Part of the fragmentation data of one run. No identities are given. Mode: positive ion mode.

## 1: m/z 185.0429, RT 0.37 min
# Product m/z	rel_int %
125.9866	13
139.9601	6
143.9173	36
166.9715	7
167.0857	20
185.0441	100

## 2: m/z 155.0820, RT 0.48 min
# Product m/z	rel_int %
127.0883	17
155.0827	100

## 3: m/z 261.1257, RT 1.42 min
# Product m/z	rel_int %
107.0502	78
107.0974	3
108.0509	5
113.0680	7
119.0511	3
124.1136	8
124.1271	2
127.0829	9
136.0770	100
136.1149	6
136.1352	3
141.1038	4
147.0444	16
147.0925	14
154.0749	44
155.0805	27
175.0856	4
197.0945	4
197.1230	9
203.0798	10
233.1263	20
234.1353	19
234.1822	3
261.1243	35

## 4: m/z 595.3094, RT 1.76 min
# Product m/z	rel_int %
123.0050	3
123.1553	4
138.1108	3
141.0976	6
162.0740	10
165.0920	3
223.1079	4
236.1008	3
237.1181	3
252.1301	6
266.1272	4
278.1415	8
281.1077	5
295.1742	4
309.3455	2
323.1214	3
351.2007	5
377.1996	3
378.1678	2
382.1965	4
395.1908	10
409.2178	5
495.2121	3
495.2940	8
509.2243	5
578.3052	12
593.1038	2
595.3143	100

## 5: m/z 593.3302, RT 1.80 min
# Product m/z	rel_int %
140.0326	9
207.1066	7
219.1002	5
234.8779	2
236.1313	14
250.1609	4
265.1153	9
265.2094	2
274.7227	2
276.1740	2
289.1886	2
293.1992	29
294.1992	8
307.2162	10
319.3832	4
336.1772	7
359.1552	4
378.2100	6
378.2292	2
407.2211	2
493.3145	25
494.2349	2
494.3177	6
496.3545	3
520.6143	2
549.3432	13
575.3162	9
593.3306	100

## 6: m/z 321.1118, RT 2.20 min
# Product m/z	rel_int %
107.0515	14
109.0674	52
110.0660	14
119.0488	29
119.0731	5
137.0608	100
137.1276	4
150.9382	5
151.0743	19
151.1262	3
217.0271	19
233.7513	2
235.0388	16
235.1819	2
293.1320	7

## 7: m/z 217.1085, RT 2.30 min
# Product m/z	rel_int %
101.9241	8
118.1450	10
135.1139	18
151.0689	46
151.1042	5
173.0951	30
201.1144	81
217.1070	100

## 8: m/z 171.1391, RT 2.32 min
# Product m/z	rel_int %
101.0582	3
107.0856	11
171.1397	100

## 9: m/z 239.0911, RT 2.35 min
# Product m/z	rel_int %
151.1212	25
165.0892	8
180.8649	10
180.8839	5
197.0739	31
197.1112	3
239.0895	100

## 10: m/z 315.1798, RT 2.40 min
# Product m/z	rel_int %
109.0488	54
154.0794	28
154.0880	13
163.0716	100
163.1367	6
276.0046	14

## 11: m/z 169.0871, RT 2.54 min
# Product m/z	rel_int %
107.0872	65
107.1140	7
125.0962	100
127.0350	17
151.0739	17

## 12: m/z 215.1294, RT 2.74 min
# Product m/z	rel_int %
109.0231	12
123.0792	49
133.0968	44
133.1192	15
135.1181	31
135.1304	17
137.0611	18
181.0990	6
197.1158	35
197.2349	8
215.1298	100

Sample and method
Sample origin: Salinispora oceanensis
Instrument: 6520 Quadrupole Time-of-Flight LC/MS
Extract: ethyl acetate
Medium: A1 medium
Time: day 7
Setting: isolation site: Madeira Islands
Strain: CNY_673
Dataset: Salinispora chemotyping project
